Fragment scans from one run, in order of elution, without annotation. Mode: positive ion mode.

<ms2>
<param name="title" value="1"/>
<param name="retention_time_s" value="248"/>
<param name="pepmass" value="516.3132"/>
<mz>133.0844 89.0588 80.0535 102.0671 177.1112 124.0813 73.0270 117.0910 134.0896 155.0969</mz>
<i>100 65 22 22 21 17 8 8 7 7</i>
</ms2>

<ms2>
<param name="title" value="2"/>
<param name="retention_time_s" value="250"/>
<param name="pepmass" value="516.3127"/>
<mz>481.4007 482.4039 140.1421 342.2612 133.0887 343.2640</mz>
<i>100 26 22 7 4 3</i>
</ms2>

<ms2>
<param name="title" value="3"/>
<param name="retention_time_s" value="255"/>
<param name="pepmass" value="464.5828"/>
<mz>462.9103 133.0857 89.0585 177.1116 405.2057 233.0668 305.1579 251.0802 218.1006 277.0995 449.2270 221.1381 144.0771 145.0164 393.2079 261.1266 215.0568 331.1716</mz>
<i>100 91 91 52 40 37 28 26 25 24 24 24 21 21 19 18 17 16</i>
</ms2>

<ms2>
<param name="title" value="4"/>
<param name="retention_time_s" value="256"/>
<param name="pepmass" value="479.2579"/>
<mz>479.2579 89.0595 477.2506 133.0863 233.0658 277.0939 177.1113 405.2014 437.2397 210.1474 361.1848 393.2062 251.0766 450.2564 207.0585 394.2118 240.1094 449.2372 80.0542</mz>
<i>100 68 59 40 18 16 14 11 11 10 10 10 9 9 9 9 8 8 8</i>
</ms2>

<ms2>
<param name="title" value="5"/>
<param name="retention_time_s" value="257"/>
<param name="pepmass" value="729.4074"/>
<mz>729.4062 726.3950 133.0844 89.0598 726.8989 525.2885 727.4020 569.3135 177.1117 166.0883 613.3390 349.1825 437.2386 657.3673 481.2646 581.3173 713.3922 669.3702 537.2855 658.3695 702.3932 493.2619 701.3992 625.3339 449.2385 614.3407 570.3159 144.0766</mz>
<i>100 7 5 5 4 3 2 2 2 2 2 2 2 1 1 1 1 1 1 1 1 1 1 1 1 1 1 1</i>
</ms2>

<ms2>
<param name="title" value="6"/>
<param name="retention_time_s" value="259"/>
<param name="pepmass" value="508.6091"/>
<mz>508.6090 506.6024 506.9353 133.0862 89.0595 481.2620 405.2083 233.0692 166.0895 493.2570 449.2342 189.0442 177.1108 144.0780 475.2412 491.9247</mz>
<i>100 35 31 16 16 8 6 6 6 5 5 5 4 3 3 3</i>
</ms2>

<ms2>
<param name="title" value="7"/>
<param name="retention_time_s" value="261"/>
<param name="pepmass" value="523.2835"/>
<mz>523.2827 521.2789 521.6144 89.0596 133.0847 437.2397 233.0682 481.2570 177.1123 189.0419 493.2645 393.2118 277.0929 494.2638 405.2041</mz>
<i>100 38 34 16 11 8 7 7 5 5 5 5 5 5 4</i>
</ms2>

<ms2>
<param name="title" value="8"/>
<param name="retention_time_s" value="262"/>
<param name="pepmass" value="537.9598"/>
<mz>537.9613 535.9537 536.2899 133.0836 89.0589 177.1100 525.2892 437.2343 144.0770 493.2607 481.2577 233.0642 535.3094 189.0451 393.2100 305.1576 361.1875 526.2961 259.1176 131.0683 251.0805 277.0973</mz>
<i>100 47 32 26 17 8 8 7 7 6 5 5 5 4 4 4 4 4 4 4 4 4</i>
</ms2>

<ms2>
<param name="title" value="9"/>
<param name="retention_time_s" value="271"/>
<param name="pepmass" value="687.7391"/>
<mz>431.1781 432.1798 425.1588 133.0850 409.1917 265.0816 426.1656 177.1110 89.0603 433.1890 393.2130 145.0872 613.3362 247.0682</mz>
<i>100 26 20 18 13 6 5 5 4 4 4 3 3 3</i>
</ms2>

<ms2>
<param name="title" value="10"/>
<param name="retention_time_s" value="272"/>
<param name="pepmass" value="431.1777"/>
<mz>431.1778 124.9365 287.0621 185.1144 288.0663 425.1573 429.1539</mz>
<i>100 14 13 5 1 1 1</i>
</ms2>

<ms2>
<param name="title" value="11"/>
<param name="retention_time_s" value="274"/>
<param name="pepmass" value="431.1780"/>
<mz>431.1773 287.0625 124.9364 185.1143 288.0728 186.1194 415.2291</mz>
<i>100 17 14 5 2 1 1</i>
</ms2>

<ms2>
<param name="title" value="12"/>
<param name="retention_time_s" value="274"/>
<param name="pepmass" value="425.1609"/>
<mz>425.1609 281.0462 299.0579 325.0745 317.0650 343.0811 265.0486 162.9455 283.0456 136.9308</mz>
<i>100 23 17 8 7 5 4 4 4 3</i>
</ms2>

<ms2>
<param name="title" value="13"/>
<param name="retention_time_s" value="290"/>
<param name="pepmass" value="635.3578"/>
<mz>635.3607 215.1277 633.4037 199.1297 259.1545 632.3589</mz>
<i>100 10 8 7 4 3</i>
</ms2>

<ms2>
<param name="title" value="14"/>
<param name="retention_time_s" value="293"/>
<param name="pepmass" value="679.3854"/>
<mz>679.3866 199.1295 160.0777 303.1768 215.1319 622.0488</mz>
<i>100 14 7 6 6 4</i>
</ms2>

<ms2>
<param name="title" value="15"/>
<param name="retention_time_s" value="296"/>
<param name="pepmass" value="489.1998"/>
<mz>489.1999 149.0222 473.2904 171.0045 137.1321 254.9341</mz>
<i>100 7 3 3 3 3</i>
</ms2>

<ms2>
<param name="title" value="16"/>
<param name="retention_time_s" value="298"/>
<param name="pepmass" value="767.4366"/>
<mz>767.4407 199.1312 147.1009</mz>
<i>100 11 4</i>
</ms2>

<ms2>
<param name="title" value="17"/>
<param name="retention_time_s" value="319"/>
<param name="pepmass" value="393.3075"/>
<mz>266.2466 393.3095 375.3001 267.2543 376.3072 249.2173 291.2038 121.1004 161.1308 238.2504 147.1143 137.1344</mz>
<i>100 61 60 18 15 12 9 9 7 7 6 5</i>
</ms2>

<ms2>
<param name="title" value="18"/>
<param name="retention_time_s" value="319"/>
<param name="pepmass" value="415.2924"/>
<mz>415.2937 341.1657 386.1646 387.1635</mz>
<i>100 3 3 2</i>
</ms2>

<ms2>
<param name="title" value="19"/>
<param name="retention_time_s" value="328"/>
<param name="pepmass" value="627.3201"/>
<mz>624.0341 369.1560 351.1477 333.1377 625.0344 303.1263 313.0933 339.1474 277.0769 295.0851 352.1547 321.1345 334.1423 241.1794 311.1472 370.1591 623.0344 542.0042 239.0235 133.0830 221.0138 560.0342 627.3116 477.9948 541.0084</mz>
<i>100 57 54 51 34 30 26 19 17 16 16 14 13 12 10 10 9 9 9 8 7 7 6 5 5</i>
</ms2>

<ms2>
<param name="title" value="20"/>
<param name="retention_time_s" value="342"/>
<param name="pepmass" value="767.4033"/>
<mz>767.4019 602.3594 603.3578 448.2242 449.2134 137.1316 284.1650 584.3494 302.1746 154.1588 478.2311 466.2361 166.0494 437.3175 467.2318 301.1926 148.0370 585.3568 149.0239 454.3426 601.3737 283.1760 430.2172 300.2003 450.2120 138.1347 604.3646 566.3409</mz>
<i>100 92 43 40 40 37 30 25 20 17 16 12 12 9 9 9 9 8 7 7 7 7 6 6 6 6 6 6</i>
</ms2>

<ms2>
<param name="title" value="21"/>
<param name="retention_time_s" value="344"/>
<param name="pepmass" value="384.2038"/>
<mz>149.0222 148.0395 137.1314 166.0485 95.0837 284.1615 133.0283 154.1568 150.0257 138.1349 81.0706 121.0277 296.0580 165.0608 159.0520 314.0616 107.0833 301.1886 177.0667 178.0491</mz>
<i>100 21 19 16 12 7 7 6 4 4 4 4 4 3 3 3 3 3 2 2</i>
</ms2>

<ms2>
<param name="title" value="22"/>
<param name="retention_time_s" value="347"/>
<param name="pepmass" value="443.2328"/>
<mz>443.2329 399.1701 400.1726 413.1889 415.1992 401.1752</mz>
<i>100 12 3 1 1 1</i>
</ms2>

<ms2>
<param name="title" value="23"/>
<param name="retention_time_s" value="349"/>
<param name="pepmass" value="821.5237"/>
<mz>821.5223 323.2561 819.4946 818.4998 325.2667</mz>
<i>100 16 6 4 2</i>
</ms2>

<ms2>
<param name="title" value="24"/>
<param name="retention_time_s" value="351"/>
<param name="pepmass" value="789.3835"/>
<mz>789.3870 787.4362</mz>
<i>100 4</i>
</ms2>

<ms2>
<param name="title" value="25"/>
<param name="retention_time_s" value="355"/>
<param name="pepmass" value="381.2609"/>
<mz>381.2593 171.0616 173.0763 144.9874 257.9824</mz>
<i>100 57 10 3 3</i>
</ms2>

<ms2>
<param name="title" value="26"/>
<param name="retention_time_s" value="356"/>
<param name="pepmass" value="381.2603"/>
<mz>381.2600 171.0613 173.0773 149.0216 121.0642</mz>
<i>100 37 14 8 2</i>
</ms2>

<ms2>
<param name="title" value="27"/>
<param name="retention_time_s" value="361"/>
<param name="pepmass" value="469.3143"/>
<mz>469.3135 259.1156 215.0897 467.2903 260.1131 259.0667 171.0625</mz>
<i>100 71 16 12 5 5 4</i>
</ms2>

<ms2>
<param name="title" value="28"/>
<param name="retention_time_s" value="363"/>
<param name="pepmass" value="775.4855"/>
<mz>775.4829 772.4927 185.1516 773.4429</mz>
<i>100 5 4 4</i>
</ms2>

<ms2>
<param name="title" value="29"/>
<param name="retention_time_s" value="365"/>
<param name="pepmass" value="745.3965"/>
<mz>745.3936 745.2850</mz>
<i>100 2</i>
</ms2>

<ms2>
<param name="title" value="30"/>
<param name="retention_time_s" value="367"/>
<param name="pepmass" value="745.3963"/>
<mz>745.3960 745.4910</mz>
<i>100 5</i>
</ms2>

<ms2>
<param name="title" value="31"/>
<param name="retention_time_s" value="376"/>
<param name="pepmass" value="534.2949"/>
<mz>149.0224 137.1305 448.2229 166.0494 148.0396 302.1727 154.1585 284.1620 178.0489 449.2180 534.2961 450.2109 150.0262 95.0835 466.2312 303.1755 255.1358 81.0685 430.2125 300.2041 285.1698 301.1915 437.3159 451.7746 431.2229 138.1329</mz>
<i>100 55 46 32 27 24 19 19 13 11 11 11 11 10 8 7 6 6 6 5 5 5 5 5 5 4</i>
</ms2>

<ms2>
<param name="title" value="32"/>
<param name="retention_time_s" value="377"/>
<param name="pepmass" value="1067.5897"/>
<mz>1067.5912 302.1743 602.3641 766.4286 466.2374 603.3625 902.5439 449.2267 138.1341 448.2498 450.2328 137.1331</mz>
<i>100 16 16 8 6 6 5 5 5 4 4 4</i>
</ms2>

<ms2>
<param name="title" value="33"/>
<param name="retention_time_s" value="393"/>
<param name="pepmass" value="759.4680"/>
<mz>759.4609 307.2623 133.0839 89.0599 308.2686 177.1115 756.9649 757.4415 756.4589 525.2894 613.3337 581.3186 166.0883 625.3409 123.1171 309.2740 261.1326 95.0863 132.9744 140.0664 701.4047 493.2585 87.0454 351.2880</mz>
<i>100 30 9 7 5 3 3 3 2 2 2 2 2 2 1 1 1 1 1 1 1 1 1 1</i>
</ms2>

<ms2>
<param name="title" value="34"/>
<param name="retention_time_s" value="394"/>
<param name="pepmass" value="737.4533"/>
<mz>737.4470 307.2621 734.4376 133.0865 308.2655 734.9449 177.1113 89.0585 735.4431 245.2265 263.2350 734.1044 734.7681 81.0668 145.0824 671.4105 95.0841 123.1149 309.2692 437.2440 121.0986 101.0593 221.1384 449.2370 712.4294 175.0952 539.2728 735.9413</mz>
<i>100 33 12 10 7 7 4 4 4 2 2 2 2 2 1 1 1 1 1 1 1 1 1 1 1 1 1 1</i>
</ms2>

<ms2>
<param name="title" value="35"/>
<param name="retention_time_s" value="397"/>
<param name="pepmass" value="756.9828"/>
<mz>307.2632 753.5001 133.0858 89.0593 754.4933 308.2659 177.1111 109.1026 581.3102 145.0894 569.3161 134.0889 245.2268 117.0922</mz>
<i>100 47 44 28 28 18 18 8 7 6 6 5 5 5</i>
</ms2>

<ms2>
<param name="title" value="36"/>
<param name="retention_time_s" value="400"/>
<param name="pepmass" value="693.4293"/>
<mz>693.4373 307.2620 691.4078 396.2082 180.9263</mz>
<i>100 11 8 5 4</i>
</ms2>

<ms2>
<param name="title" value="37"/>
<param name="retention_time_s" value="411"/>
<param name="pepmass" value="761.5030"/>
<mz>761.5027 308.2669 307.2643 309.2660</mz>
<i>100 1 1 1</i>
</ms2>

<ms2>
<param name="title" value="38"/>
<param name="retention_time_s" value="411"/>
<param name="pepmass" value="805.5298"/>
<mz>805.5278 307.2632 308.2581 803.5048 133.0835 309.2656</mz>
<i>100 1 1 1 1 1</i>
</ms2>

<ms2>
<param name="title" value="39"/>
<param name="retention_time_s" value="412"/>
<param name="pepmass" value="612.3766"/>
<mz>612.3749 307.2614 308.2646 309.2633 133.0850 89.0579 349.1803 246.2297 609.3707</mz>
<i>100 16 12 5 4 4 4 3 3</i>
</ms2>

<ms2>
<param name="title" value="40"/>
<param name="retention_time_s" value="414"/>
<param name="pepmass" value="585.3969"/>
<mz>585.3963 227.1991 228.2043 558.0179 133.0832 89.0586 177.1111 95.0842 582.3356 582.8484</mz>
<i>100 18 3 3 2 1 1 1 1 1</i>
</ms2>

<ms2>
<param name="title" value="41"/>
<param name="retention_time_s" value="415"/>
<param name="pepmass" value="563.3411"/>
<mz>563.3397 227.1998 228.2034 133.0846 560.3276 307.2622 89.0589 560.8350 333.1879</mz>
<i>100 37 7 2 2 2 2 1 1</i>
</ms2>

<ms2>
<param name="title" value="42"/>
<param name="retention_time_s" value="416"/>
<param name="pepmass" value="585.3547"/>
<mz>585.3532 227.1998 228.2017 582.3418 519.3132 558.0156 89.0602 133.0841 333.1867 583.3602 377.2188 177.1092 196.0833 582.8428 289.1617 519.8190 144.0761 87.0439 520.3130 124.0794 229.2033 542.3262 414.2613 131.0721 378.2170</mz>
<i>100 30 5 3 2 2 2 1 1 1 1 1 1 1 1 1 1 1 1 1 1 1 1 1 1</i>
</ms2>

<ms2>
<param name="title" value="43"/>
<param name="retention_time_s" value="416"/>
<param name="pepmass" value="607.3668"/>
<mz>607.3664 227.1993 541.3267 307.2633 541.8303 519.3103 308.2633 519.8182 228.2038 542.3370 563.3309 505.2790 604.3580 549.3096</mz>
<i>100 40 19 15 11 5 4 4 3 3 3 2 2 2</i>
</ms2>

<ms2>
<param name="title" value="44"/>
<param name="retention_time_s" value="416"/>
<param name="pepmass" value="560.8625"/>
<mz>227.1999 228.2031 307.2631 133.0845 89.0582 497.2993 177.1103 144.0760 233.0689 377.2192 95.0843</mz>
<i>100 14 6 6 4 4 3 3 2 2 2</i>
</ms2>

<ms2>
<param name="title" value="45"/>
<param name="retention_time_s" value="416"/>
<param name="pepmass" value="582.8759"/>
<mz>227.1998 228.2028 307.2604 519.3130 497.3054 505.2805 558.0158 519.8163 505.7910 527.7869 497.7964 527.2974 520.3219 233.0651 133.0837 308.2643 463.2506 229.2045 506.2795 252.0892 498.3138</mz>
<i>100 18 15 15 13 12 7 7 7 7 7 7 6 6 6 5 4 4 4 4 4</i>
</ms2>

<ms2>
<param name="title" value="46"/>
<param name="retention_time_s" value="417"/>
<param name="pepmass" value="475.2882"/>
<mz>475.2871 227.1998 228.2033 472.7797 472.2782 89.0594 133.0850 174.0714</mz>
<i>100 73 13 4 4 4 2 2</i>
</ms2>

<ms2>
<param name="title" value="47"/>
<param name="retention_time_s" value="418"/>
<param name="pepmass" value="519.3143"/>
<mz>519.3137 227.1998 228.2032 516.8104 453.2719 377.2157 89.0589 333.1847 196.0835 218.0969 229.2033 174.0720 277.0955 233.0698 516.3055 133.0851 189.0417 177.1119</mz>
<i>100 49 6 2 2 2 2 1 1 1 1 1 1 1 1 1 1 1</i>
</ms2>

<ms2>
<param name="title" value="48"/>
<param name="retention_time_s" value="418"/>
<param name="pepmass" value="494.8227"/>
<mz>227.1995 228.2029 133.0841 89.0591 196.0845 174.0727 177.1104</mz>
<i>100 14 5 4 4 2 2</i>
</ms2>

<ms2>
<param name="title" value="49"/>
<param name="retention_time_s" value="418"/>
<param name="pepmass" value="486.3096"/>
<mz>227.1999 228.2033 233.0679 333.1882 277.0959 189.0427 133.0857 89.0593 377.2144 461.2566 95.0862 251.0799 321.1233 453.2728</mz>
<i>100 16 5 4 4 4 3 3 2 2 2 2 2 2</i>
</ms2>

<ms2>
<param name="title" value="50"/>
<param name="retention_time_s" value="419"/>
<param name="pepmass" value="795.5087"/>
<mz>795.5092 227.2000 228.2029</mz>
<i>100 2 1</i>
</ms2>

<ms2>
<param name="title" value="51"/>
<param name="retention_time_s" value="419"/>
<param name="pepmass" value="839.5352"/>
<mz>839.5353 227.2001 228.2032</mz>
<i>100 3 2</i>
</ms2>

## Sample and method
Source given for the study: Marine Sediment
MS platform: impact
Extract: 50% methanol
Material: marine reef sediment
Method: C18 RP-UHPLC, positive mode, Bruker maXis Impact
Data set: SEED Sediment Samples Dec 2018
Keywords: Marine Sediment, Reef, Soil
